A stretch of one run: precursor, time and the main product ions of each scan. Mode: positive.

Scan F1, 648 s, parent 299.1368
moz = { 197.1247,198.0922,211.0767,212.2212,225.1268,226.1478,227.1397,238.1520,239.1739,240.1613,253.2410,254.1947,255.2022,256.1471,257.1595,269.1758,271.1967,272.1884,281.2128,282.1835,284.1522,285.1628 };
y = { 3,7,5,7,7,14,6,7,19,22,7,15,22,7,17,5,100,13,12,14,28,4 };

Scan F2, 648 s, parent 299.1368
moz = { 198.1354,211.1799,212.1427,225.1536,226.1501,227.1585,238.1874,239.1977,240.1852,253.1985,254.2201,255.2275,256.2016,257.2287,267.2097,269.2213,271.2394,272.2427,281.2372,282.2017,284.2042,285.2015 };
y = { 6,5,8,7,14,5,8,18,22,5,16,18,7,17,3,5,100,11,14,15,28,3 };

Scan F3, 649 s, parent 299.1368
moz = { 198.0827,211.1520,212.1240,225.1034,226.1203,227.1525,238.1542,239.1420,240.1520,253.1688,254.1743,255.2158,256.1788,257.1794,267.1494,269.1914,271.2119,272.1919,281.2438,282.1752,284.1893,285.1544 };
y = { 5,5,7,7,15,6,7,19,22,6,15,17,7,21,3,5,100,10,12,17,26,4 };

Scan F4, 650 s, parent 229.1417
moz = { 129.1003,141.1566,143.1457,147.1018,169.2152,173.1436,174.1654,179.2328,185.1312,186.1267,187.2361,193.2491,194.1999,197.1028,199.1144,201.1698,202.1301,211.1556,212.2298,214.1883 };
y = { 36,4,3,41,3,4,2,2,2,3,7,7,2,14,5,9,4,100,7,4 };

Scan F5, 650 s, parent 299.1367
moz = { 198.0929,211.1269,212.1175,225.1301,226.1165,227.1328,238.1424,239.1459,240.1482,253.1932,254.1536,255.2000,256.1547,257.1534,269.1631,271.2042,272.1856,281.1855,282.1487,283.2202,284.1516,285.1861 };
y = { 6,6,7,9,14,5,6,20,20,7,16,19,8,17,4,100,12,14,16,3,25,4 };

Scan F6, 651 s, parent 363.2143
moz = { 121.1313,147.1850,171.1543,209.2361,223.1721,225.2134,239.2144,241.2443,243.1835,249.2518,251.2522,267.2951,269.3275,281.3013,285.2855,291.3034,297.2732,299.3070,309.3393,315.2859,327.3339,345.2999 };
y = { 13,5,4,4,7,6,5,8,4,8,9,33,16,16,7,18,21,6,61,8,100,61 };

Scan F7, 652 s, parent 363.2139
moz = { 121.1199,187.1390,209.1536,223.1750,225.1876,239.2206,241.2007,249.2629,251.2128,263.2761,267.2425,269.2677,279.2740,281.2673,285.2758,291.2583,297.2896,299.3017,309.2675,315.3140,327.2896,345.3167 };
y = { 12,4,4,5,5,4,8,8,9,5,30,13,8,17,7,18,25,5,61,9,100,59 };

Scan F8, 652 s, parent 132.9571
moz = { 88.0343,88.9898,93.0622,101.0163,105.0631 };
y = { 6,100,3,77,95 };

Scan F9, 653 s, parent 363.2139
moz = { 121.1065,175.1525,185.2275,223.1798,225.2278,241.2415,249.2175,251.2588,265.2800,267.2759,269.2713,279.2909,281.2632,285.2464,291.2593,297.2976,299.3352,309.2771,315.2975,327.3157,345.3193,363.2153 };
y = { 11,4,4,7,5,9,8,9,4,28,14,9,16,8,18,22,5,61,7,100,57,7 };

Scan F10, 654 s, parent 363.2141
moz = { 121.0895,209.1715,223.1535,225.1598,239.2147,241.2166,249.2195,251.1932,256.3135,263.2185,267.2341,269.3370,279.2189,281.2589,285.2613,291.2530,297.2266,299.2904,309.2707,315.2617,327.2845,345.2546 };
y = { 12,4,5,6,4,10,9,9,4,4,32,15,10,14,8,18,20,5,63,8,100,62 };

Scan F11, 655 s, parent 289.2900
moz = { 88.1106,89.0742,102.1308,106.1347,107.1084 };
y = { 27,2,3,100,8 };

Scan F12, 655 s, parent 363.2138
moz = { 121.0988,147.0724,187.2006,223.1778,225.2717,241.1650,249.1966,251.2346,263.2018,267.2528,269.2461,279.2193,281.2672,285.2306,291.2348,297.2548,299.2906,309.2594,315.3445,327.2895,335.2274,345.2738 };
y = { 16,5,4,6,7,9,9,8,6,31,15,8,17,6,19,25,6,64,8,100,4,59 };

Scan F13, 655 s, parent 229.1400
moz = { 111.1039,129.0443,141.1305,147.0450,159.0969,169.1010,173.0990,183.1051,185.1178,187.2405,188.1686,193.1476,194.2367,197.0742,201.1295,211.1357,212.1562 };
y = { 8,33,8,45,3,3,5,6,2,5,2,10,7,7,6,100,15 };

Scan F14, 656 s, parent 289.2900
moz = { 88.1200,89.0718,102.1173,106.1069,107.0670,271.3152 };
y = { 26,3,2,100,9,7 };

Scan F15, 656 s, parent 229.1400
moz = { 83.1182,111.0545,117.0682,129.0403,137.0997,143.1731,147.1212,173.2059,176.1928,183.0867,185.1707,187.1576,193.1738,194.0965,197.1599,198.1899,199.0623,201.1539,202.1227,211.0976,212.1759,213.1007 };
y = { 5,13,4,45,2,2,62,4,6,7,3,6,14,5,11,2,3,10,3,100,8,2 };

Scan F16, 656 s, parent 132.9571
moz = { 88.9961,90.0601,91.1232,93.0972,101.0118,105.0820,106.0696 };
y = { 83,2,5,3,53,100,3 };

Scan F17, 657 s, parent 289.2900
moz = { 88.1253,89.0731,107.1109,244.2966 };
y = { 100,8,37,14 };

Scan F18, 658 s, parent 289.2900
moz = { 107.1327,245.2786,256.9839 };
y = { 100,30,4 };

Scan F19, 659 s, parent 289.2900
moz = { 88.1074,102.1132,106.1057,107.1150,270.3345 };
y = { 20,11,48,4,100 };

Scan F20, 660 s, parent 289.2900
moz = { 88.1071,106.1081,107.0873,244.2932,270.3405,271.3229 };
y = { 22,48,3,7,100,22 };

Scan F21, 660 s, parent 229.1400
moz = { 83.1083,129.1067,141.1192,147.1117,159.1050,169.1547,173.0008,176.1753,183.2160,185.1444,187.1012,193.1660,194.1700,197.1276,201.0780,211.1785,212.2028,213.9071,221.2126 };
y = { 4,24,3,23,3,5,4,46,2,4,5,12,81,4,5,100,57,3,3 };

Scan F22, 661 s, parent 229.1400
moz = { 100.9642,109.1323,129.0479,130.0827,134.1723,140.9733,147.0097,148.1958,173.1722,176.1299,187.2358,193.1830,194.1667,197.1565,199.0846,201.1525,211.1235,212.1599,226.1634 };
y = { 3,4,28,4,5,3,22,3,5,51,4,8,95,5,2,4,100,65,3 };

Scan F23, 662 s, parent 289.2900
moz = { 88.0974,89.0881,102.1172,103.1150,106.1218,107.1072,244.2851,271.3394 };
y = { 41,6,22,2,100,14,11,89 };

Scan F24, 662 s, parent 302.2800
moz = { 90.0927,103.1070,104.1176,131.1420,132.1393,141.1443,150.1543,155.1607,158.1571,173.1556,176.1346,183.1820,201.2062,202.1574,207.1864,219.2571,220.2340,225.1942,246.3053,258.3038,285.2780,285.8905 };
y = { 3,7,18,12,53,3,5,4,5,9,4,18,74,31,5,2,4,3,12,2,100,3 };

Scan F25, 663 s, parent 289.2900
moz = { 91.1201,111.9991,116.1544,182.1711,213.2063,215.1527,224.0864,255.2319,257.1573,259.1514,260.2935,261.1254,272.0253,275.2181,287.2018 };
y = { 4,7,3,3,3,4,3,4,9,2,2,2,100,5,6 };

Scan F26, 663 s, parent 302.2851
moz = { 103.0797,104.0846,115.0560,131.1048,132.0986,141.1514,150.0867,155.1086,158.1516,165.1800,173.1226,176.1239,183.1142,201.1205,202.1489,207.2093,219.1316,220.1809,225.2097,228.2419,246.2646,285.2575 };
y = { 9,25,3,16,71,3,6,4,10,3,9,6,18,81,34,5,3,4,4,7,13,100 };

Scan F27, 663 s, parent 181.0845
moz = { 81.0915,93.1160,107.1365,109.1154,113.0818,121.1618,135.1451,137.1486,139.0483,145.0557,149.0777,153.1115,154.0000,163.1038,164.0903 };
y = { 2,10,9,4,3,9,22,5,43,3,13,86,3,100,4 };

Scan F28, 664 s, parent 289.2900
moz = { 85.1210,88.1207,102.1314,106.0996,107.0919,226.2796,271.3283 };
y = { 2,41,22,100,10,2,53 };

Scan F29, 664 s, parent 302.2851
moz = { 90.0687,103.0657,104.0624,115.1268,131.1038,132.0947,141.1869,150.0889,155.1117,158.1554,173.1158,176.1192,183.1292,201.1519,202.1107,207.2447,219.1217,220.1911,228.2325,246.2722,258.1671,285.1393 };
y = { 3,8,25,3,16,71,3,5,5,11,9,7,19,82,33,5,3,4,7,14,3,100 };

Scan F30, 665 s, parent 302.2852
moz = { 103.0959,104.1051,131.1256,132.1263,141.1382,150.1340,155.1216,158.1355,170.1970,173.1330,176.1266,183.1708,201.1627,202.1794,207.1591,219.1903,225.1937,228.2209,246.2796,258.2946,284.3526,285.2588 };
y = { 10,27,19,88,4,9,5,11,3,11,10,19,100,42,5,3,3,9,14,3,16,97 };

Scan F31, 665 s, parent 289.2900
moz = { 88.1105,102.1213,106.1257,107.1253,245.2699,270.3222,271.3233 };
y = { 24,12,59,6,2,100,31 };

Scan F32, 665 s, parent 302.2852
moz = { 90.0552,103.1022,104.1094,129.1084,131.1283,132.0996,141.1269,150.1122,155.1110,158.1432,173.1383,176.1698,183.1553,201.1579,202.1638,207.2025,219.1234,220.1583,228.2655,246.2812,258.2737,285.2790 };
y = { 4,12,28,4,21,83,5,7,5,11,14,9,20,100,46,5,4,4,10,18,5,85 };

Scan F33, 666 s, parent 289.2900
moz = { 91.0963,118.1565,162.1742,175.1021,181.2224,191.1047,200.1169,202.2186,204.1072,205.0051,211.1841,213.0773,229.1700,233.0621,257.2423,259.0594,260.1065,261.3280,268.7452,272.2803,274.2317,275.2472 };
y = { 24,95,18,19,23,15,13,23,34,14,23,46,18,16,100,47,20,66,27,15,27,19 };

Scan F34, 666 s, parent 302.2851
moz = { 90.0878,104.1162,115.1382,131.1488,132.1349,141.1494,150.1429,155.1169,158.1790,159.1744,173.1454,176.1806,183.1608,201.1785,202.1772,207.1989,219.2672,220.2571,225.1792,228.2871,246.3125,285.3108 };
y = { 3,28,4,19,87,5,8,4,12,3,13,9,23,100,45,6,3,5,4,9,19,88 };

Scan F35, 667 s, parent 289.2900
moz = { 89.1041,106.1302,107.1401,271.3397 };
y = { 2,100,6,28 };

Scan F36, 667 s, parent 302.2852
moz = { 103.1235,104.0788,115.0497,131.0996,132.1115,141.1482,150.0915,155.1035,158.1538,173.1361,176.1152,183.1453,201.1494,202.1467,207.1555,220.2177,225.2701,228.2173,246.2462,258.1316,284.3454,285.2413 };
y = { 13,30,4,22,83,4,8,5,11,12,9,20,100,39,4,5,4,10,16,4,13,76 };

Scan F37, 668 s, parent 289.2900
moz = { 88.1186,89.0814,106.1369,107.1312,226.2818 };
y = { 42,4,100,11,2 };

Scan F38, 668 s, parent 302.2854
moz = { 90.1104,103.1294,104.0999,116.1498,131.1411,132.1232,141.1797,150.1698,158.1417,159.1196,173.1657,176.1775,183.1852,201.1922,202.1938,207.2006,219.1530,220.2288,225.2013,228.2615,258.2609,285.2798 };
y = { 4,12,28,3,20,79,4,8,13,3,12,8,21,100,42,5,4,3,3,9,4,72 };

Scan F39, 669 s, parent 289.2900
moz = { 88.0828,102.1381,106.1117,107.1164,245.3022,271.3283 };
y = { 40,20,100,12,3,57 };

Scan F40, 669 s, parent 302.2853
moz = { 90.0757,103.1189,104.0899,115.1055,131.1093,132.1082,141.1830,150.1308,155.1380,158.1414,159.1142,173.1310,176.1612,183.1530,201.1892,202.1710,207.2190,219.2211,220.2127,228.2343,246.2784,285.2678 };
y = { 3,10,28,3,18,87,3,7,4,12,3,12,9,22,100,41,4,4,5,8,18,61 };

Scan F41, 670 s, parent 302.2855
moz = { 90.0894,103.0988,104.1017,131.1110,132.1183,141.1747,150.1399,155.1290,158.1322,159.1576,173.1037,176.1725,183.1572,201.1613,202.1480,207.1523,220.2085,228.2415,240.2995,246.2534,258.2115,285.2792 };
y = { 4,11,29,22,83,4,7,5,10,4,14,8,22,100,42,4,5,10,4,16,5,58 };

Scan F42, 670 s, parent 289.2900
moz = { 88.1026,89.1263,102.1237,106.1225,107.1286 };
y = { 45,5,22,100,12 };

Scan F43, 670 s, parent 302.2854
moz = { 90.0982,103.1203,104.1004,115.1410,131.1480,132.1198,141.1576,150.0935,155.1637,158.1681,159.1092,173.1586,176.1732,183.1764,201.1823,202.1560,207.1951,220.2810,228.2577,246.3032,258.2947,285.2824 };
y = { 4,13,31,3,24,88,4,8,5,14,4,13,10,24,100,44,4,5,10,16,4,59 };

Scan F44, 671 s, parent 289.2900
moz = { 88.1428,102.1661,106.1465,244.3701,270.3709,271.3777 };
y = { 19,10,44,7,100,10 };

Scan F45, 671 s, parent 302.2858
moz = { 90.0895,103.0969,104.1000,115.0938,131.1457,132.0949,150.1126,155.1434,158.1532,159.1762,173.1390,176.1338,183.1672,201.1479,202.1463,219.1167,220.1762,228.2357,246.2569,258.1945,284.3557,285.2468 };
y = { 4,12,29,4,20,80,7,5,12,4,12,9,20,100,44,3,5,8,16,4,10,45 };

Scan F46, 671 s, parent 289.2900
moz = { 89.1113,106.1472,107.1460,245.3005 };
y = { 4,100,9,3 };

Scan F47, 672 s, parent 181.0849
moz = { 79.1116,93.0946,95.1150,97.1208,113.1305,135.0651,136.1143,137.0529,139.0450,149.0017,153.0443,154.0443,163.0719,164.1754 };
y = { 6,10,7,3,3,23,3,3,43,17,83,4,100,2 };

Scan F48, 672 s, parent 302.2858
moz = { 103.1117,104.0759,115.1289,131.1003,132.1014,141.1245,150.0921,155.0829,158.1450,159.1799,173.1151,176.1429,183.1138,201.1333,202.1468,207.2327,219.2009,220.1823,228.2185,246.2579,258.0481,285.2265 };
y = { 12,30,3,22,87,3,6,4,12,3,15,11,23,100,41,3,4,4,10,18,4,43 };

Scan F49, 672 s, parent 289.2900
moz = { 89.1170,107.1182,271.3295 };
y = { 8,21,100 };

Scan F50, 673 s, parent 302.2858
moz = { 90.0874,103.1038,104.1061,131.1264,132.1174,150.1212,155.2029,158.1448,159.1281,170.2094,173.1453,176.1431,183.1502,201.1652,202.1492,219.1284,220.1846,228.2305,246.2924,258.2330,284.3289,285.2418 };
y = { 3,11,32,20,89,8,4,13,4,3,14,9,22,100,43,3,5,10,16,3,9,41 };

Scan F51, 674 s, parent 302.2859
moz = { 90.0722,103.1310,104.1180,129.1475,131.1399,132.1275,141.1297,150.1108,155.1402,158.1805,159.1884,173.1655,183.1611,201.1773,202.1749,219.1787,220.1895,228.2650,246.2975,258.2464,284.3247,285.2715 };
y = { 4,13,33,2,21,89,5,8,6,12,4,14,24,100,42,4,5,10,16,3,8,36 };

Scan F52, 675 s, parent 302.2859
moz = { 103.0990,104.1010,129.1744,131.1588,132.1204,141.1082,155.1375,157.1188,158.1825,159.1807,170.2002,173.1552,176.1590,183.1417,201.1806,202.1696,219.2303,220.2720,228.2518,246.2787,258.2334,285.2693 };
y = { 11,30,2,21,91,3,4,2,14,3,3,14,9,23,100,43,3,3,8,17,3,34 };

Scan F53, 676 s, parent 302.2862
moz = { 90.0823,103.1174,104.0723,115.1312,116.1546,129.1078,131.1121,132.1187,150.0978,155.1731,158.1587,173.1516,176.1230,183.1448,201.1554,202.1453,219.1526,220.2024,228.2155,246.2689,258.2438,285.2706 };
y = { 5,12,32,3,3,3,21,90,7,4,14,14,10,21,100,41,4,3,9,17,4,27 };

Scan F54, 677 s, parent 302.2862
moz = { 90.1243,99.1104,103.1359,104.1148,115.1453,122.1079,127.1656,131.1695,132.1223,150.1359,158.1596,159.2028,173.1621,176.1652,183.1516,201.1796,202.1701,219.1403,220.1919,246.2776,258.3044,285.2806 };
y = { 4,2,14,34,3,2,2,23,93,8,14,3,13,10,23,100,42,3,5,14,3,23 };

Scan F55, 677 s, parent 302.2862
moz = { 90.1232,103.1168,104.1203,115.1184,116.1403,129.1188,131.1497,132.1319,141.1618,150.1109,155.1487,158.1828,173.1558,176.1547,183.1971,201.1811,202.1861,219.2511,220.1808,228.2722,246.2930,285.2717 };
y = { 4,14,39,4,3,3,23,100,5,8,6,15,13,12,24,96,45,3,4,10,17,18 };

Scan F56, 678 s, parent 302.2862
moz = { 90.0835,103.1188,104.1171,115.0977,116.1512,122.0793,131.1347,132.1240,150.1158,158.1558,159.1151,173.1432,176.1541,183.1938,201.1709,202.1512,219.2629,220.2321,228.2420,246.2647,258.2221,285.2788 };
y = { 4,14,36,3,3,3,26,100,9,15,3,11,11,20,89,44,3,3,9,16,3,13 };

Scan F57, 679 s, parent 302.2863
moz = { 90.0331,103.0950,104.0610,115.0703,131.1055,132.0647,141.0963,150.0998,155.0900,158.1055,170.1556,173.1137,176.1364,183.1303,201.1336,202.1127,220.1826,228.2155,246.2672,258.2559,284.3470,285.2616 };
y = { 4,15,34,3,25,100,4,10,5,14,4,12,14,19,79,37,5,8,14,3,14,9 };

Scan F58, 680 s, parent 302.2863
moz = { 90.0664,103.0888,104.0873,116.0835,131.0920,132.0952,141.1185,150.0892,155.1256,158.1484,159.1241,173.1425,176.1486,183.1435,201.1479,202.1613,220.1967,228.2719,240.2856,246.2532,258.2281,285.2767 };
y = { 4,15,38,3,26,100,3,10,4,16,4,13,12,20,77,35,4,7,3,14,4,9 };

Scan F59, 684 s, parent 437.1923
moz = { 243.2098,259.2709,303.2240,304.1820,377.2641,391.3080,393.3744,405.1943,407.2940,419.2904 };
y = { 2,3,100,4,4,2,2,5,8,11 };

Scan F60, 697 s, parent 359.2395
moz = { 167.1736,185.2019,209.0243,245.1904,255.1921,273.1689,285.1194,297.3293,299.1130,303.3090,313.3348,315.2913,316.2908,327.2867,328.3247,329.2180,331.3479,339.2367,341.3029,345.1602 };
y = { 5,30,6,5,3,4,8,6,100,13,14,17,5,63,4,5,8,5,88,4 };

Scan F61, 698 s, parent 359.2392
moz = { 106.1429,167.2097,185.0905,199.1320,231.1988,236.1409,262.2902,267.2888,285.2809,299.1263,300.1424,303.2784,313.3196,314.3032,315.3126,316.2529,327.2955,328.9218,331.0845,332.3376,341.3792,343.1030 };
y = { 7,10,34,4,6,5,5,6,13,100,4,14,15,9,14,5,48,4,6,4,78,4 };

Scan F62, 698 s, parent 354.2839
moz = { 103.1054,175.0697,337.3319 };
y = { 100,81,18 };

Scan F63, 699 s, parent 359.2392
moz = { 167.1272,185.1255,269.1411,285.2203,296.2755,297.2650,299.0678,301.2641,303.1671,312.2974,313.2324,315.2849,317.2827,323.3480,327.1755,329.0276,330.2571,331.2594,340.4139,341.2963,342.4078,345.2163 };
y = { 8,35,4,6,4,4,100,5,15,6,16,22,7,9,39,8,5,8,53,57,5,4 };

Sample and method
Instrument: LTQ Orbitrap Velos (Thermo Scientific)
Run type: pooled QC
Title: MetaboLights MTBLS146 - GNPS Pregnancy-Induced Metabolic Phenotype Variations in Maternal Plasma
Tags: Homo sapiens
